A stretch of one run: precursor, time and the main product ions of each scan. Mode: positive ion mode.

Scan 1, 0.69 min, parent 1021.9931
943.988 = 1.000, 787.247 = 0.262, 522.740 = 0.242, 101.004 = 0.228, 725.714 = 0.228, 556.684 = 0.215, 739.397 = 0.215, 946.017 = 0.181, 539.837 = 0.168

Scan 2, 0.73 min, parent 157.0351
117.502 = 1.000, 125.048 = 0.624, 99.487 = 0.495, 116.009 = 0.495, 108.493 = 0.485, 106.999 = 0.396

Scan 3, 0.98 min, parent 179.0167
101.000 = 1.000, 143.010 = 0.587

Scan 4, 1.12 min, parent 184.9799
118.965 = 1.000, 102.959 = 0.696, 156.979 = 0.565, 97.966 = 0.457, 135.980 = 0.435, 169.931 = 0.370, 98.962 = 0.337, 153.956 = 0.293, 116.963 = 0.272

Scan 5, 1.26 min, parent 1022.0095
943.984 = 1.000, 944.981 = 0.500, 489.890 = 0.365, 828.627 = 0.333, 802.876 = 0.302, 100.998 = 0.292, 833.481 = 0.292, 853.998 = 0.292, 674.058 = 0.260, 945.049 = 0.229

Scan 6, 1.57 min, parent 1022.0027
944.011 = 1.000, 943.973 = 0.849, 944.974 = 0.525, 202.775 = 0.303, 704.135 = 0.141, 216.798 = 0.051

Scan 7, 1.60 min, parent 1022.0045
944.005 = 1.000, 670.880 = 0.495, 610.975 = 0.441, 802.139 = 0.398, 614.334 = 0.387, 943.975 = 0.387, 811.717 = 0.376, 945.008 = 0.344, 995.927 = 0.333, 944.941 = 0.312

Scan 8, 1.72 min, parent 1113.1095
192.101 = 1.000, 165.132 = 0.448, 194.040 = 0.371, 131.928 = 0.362, 134.095 = 0.362, 824.977 = 0.352, 773.793 = 0.314, 757.705 = 0.305, 793.667 = 0.248, 655.646 = 0.238

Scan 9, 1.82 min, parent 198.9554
156.962 = 1.000, 106.999 = 0.577, 113.962 = 0.469, 132.952 = 0.406, 174.974 = 0.369, 138.967 = 0.360, 116.933 = 0.261, 134.944 = 0.234, 157.015 = 0.216

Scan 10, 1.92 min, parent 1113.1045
192.100 = 1.000, 957.560 = 0.526, 862.886 = 0.421, 750.058 = 0.400, 796.668 = 0.400, 847.132 = 0.379, 668.782 = 0.347, 842.856 = 0.347, 877.310 = 0.347, 905.709 = 0.347

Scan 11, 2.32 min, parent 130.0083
116.932 = 1.000

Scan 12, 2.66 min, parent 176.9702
174.978 = 1.000, 117.973 = 0.573, 156.970 = 0.562, 138.949 = 0.344, 130.069 = 0.250, 173.000 = 0.052

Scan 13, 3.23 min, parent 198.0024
156.966 = 1.000, 131.978 = 0.500, 123.074 = 0.422, 152.953 = 0.388, 120.952 = 0.379, 138.950 = 0.379, 174.973 = 0.379, 192.985 = 0.155

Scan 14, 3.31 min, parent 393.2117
393.212 = 1.000, 149.030 = 0.513, 305.317 = 0.504, 205.026 = 0.427, 297.906 = 0.376, 344.885 = 0.367, 319.074 = 0.350, 203.919 = 0.308, 270.858 = 0.308, 291.062 = 0.265

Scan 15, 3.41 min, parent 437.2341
437.238 = 1.000, 323.866 = 0.219, 278.856 = 0.207, 378.896 = 0.198, 198.934 = 0.190, 364.902 = 0.186, 97.047 = 0.173, 184.077 = 0.169, 300.882 = 0.165, 376.830 = 0.165

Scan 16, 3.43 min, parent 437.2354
437.232 = 1.000, 156.952 = 0.552, 322.922 = 0.500, 98.984 = 0.417, 122.909 = 0.406, 221.016 = 0.375, 419.199 = 0.323, 171.112 = 0.292, 251.984 = 0.281, 332.869 = 0.188

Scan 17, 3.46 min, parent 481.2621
481.261 = 1.000, 259.034 = 0.406, 366.992 = 0.406, 455.066 = 0.297, 331.211 = 0.290, 390.982 = 0.290, 216.107 = 0.275, 140.959 = 0.239, 335.860 = 0.232, 428.842 = 0.210

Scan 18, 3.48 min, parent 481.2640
481.265 = 1.000, 443.519 = 0.301, 242.024 = 0.238, 373.095 = 0.228, 293.147 = 0.218, 234.824 = 0.212, 288.037 = 0.202, 348.840 = 0.197, 342.391 = 0.192, 269.082 = 0.181

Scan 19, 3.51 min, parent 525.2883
525.285 = 1.000, 154.087 = 0.190, 310.013 = 0.134, 491.893 = 0.131, 307.858 = 0.119, 383.306 = 0.116, 411.843 = 0.116, 370.888 = 0.108, 523.278 = 0.104, 446.870 = 0.090

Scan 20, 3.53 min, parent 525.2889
525.289 = 1.000, 224.921 = 0.283, 225.106 = 0.278, 414.335 = 0.263, 200.205 = 0.258, 131.864 = 0.242, 315.355 = 0.232, 408.864 = 0.222, 423.812 = 0.222, 164.075 = 0.217

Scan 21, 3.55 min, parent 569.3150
569.318 = 1.000, 404.475 = 0.516, 396.843 = 0.333, 493.974 = 0.277, 360.263 = 0.271, 218.958 = 0.264, 400.814 = 0.208, 357.842 = 0.201, 347.860 = 0.195, 172.912 = 0.138

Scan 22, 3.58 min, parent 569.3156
569.317 = 1.000, 295.140 = 0.532, 417.045 = 0.532, 343.858 = 0.458, 357.232 = 0.458, 348.967 = 0.447, 307.184 = 0.426, 302.368 = 0.404, 190.148 = 0.394, 396.910 = 0.394

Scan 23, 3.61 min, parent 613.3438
613.348 = 1.000, 238.012 = 0.333, 161.020 = 0.320, 384.409 = 0.320, 302.950 = 0.307, 271.989 = 0.294, 258.102 = 0.281, 277.883 = 0.274, 358.836 = 0.261, 368.886 = 0.261

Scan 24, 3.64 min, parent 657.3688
657.375 = 1.000, 241.004 = 0.463, 383.068 = 0.442, 364.826 = 0.411, 206.062 = 0.400, 355.065 = 0.389, 428.834 = 0.389, 368.894 = 0.379, 461.829 = 0.368, 581.271 = 0.368

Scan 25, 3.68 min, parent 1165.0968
244.091 = 1.000, 943.981 = 0.384, 882.844 = 0.358, 239.098 = 0.344, 133.984 = 0.292, 708.812 = 0.278, 799.717 = 0.245, 823.662 = 0.225, 944.989 = 0.219, 788.952 = 0.205

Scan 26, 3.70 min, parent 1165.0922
244.096 = 1.000, 1021.546 = 0.265, 246.101 = 0.260, 943.987 = 0.237, 848.141 = 0.219, 1162.879 = 0.214, 262.106 = 0.195, 945.002 = 0.195, 802.410 = 0.191, 319.095 = 0.186

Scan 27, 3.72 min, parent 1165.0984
244.095 = 1.000, 943.989 = 0.850, 944.048 = 0.520, 135.957 = 0.510, 815.129 = 0.500, 1163.389 = 0.480, 245.098 = 0.400, 764.558 = 0.380, 945.431 = 0.380, 1012.559 = 0.380

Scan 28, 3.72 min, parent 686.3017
244.095 = 1.000, 245.099 = 0.212, 262.103 = 0.147, 243.850 = 0.053, 244.035 = 0.039, 246.097 = 0.038, 230.776 = 0.037, 252.157 = 0.037, 263.108 = 0.037, 177.945 = 0.036

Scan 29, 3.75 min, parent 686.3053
244.095 = 1.000, 262.106 = 0.127, 245.095 = 0.115, 246.126 = 0.039, 263.112 = 0.038, 172.965 = 0.032, 148.843 = 0.028, 388.796 = 0.028, 167.007 = 0.024, 247.107 = 0.024

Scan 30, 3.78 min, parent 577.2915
294.125 = 1.000, 325.145 = 0.705, 356.187 = 0.502, 326.143 = 0.332, 310.116 = 0.321, 295.105 = 0.202, 279.100 = 0.177, 357.191 = 0.166, 296.128 = 0.139, 235.080 = 0.127

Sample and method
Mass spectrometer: maXis
Preparation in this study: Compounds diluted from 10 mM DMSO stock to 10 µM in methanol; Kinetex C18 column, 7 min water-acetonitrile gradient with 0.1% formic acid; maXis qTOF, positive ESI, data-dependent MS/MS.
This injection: material: natural product library compound MLS001139239; method: Bruker maXis qTOF, positive ESI, C18 reversed phase LC-MS/MS; run type: standard
Study: NIH Natural Products Library
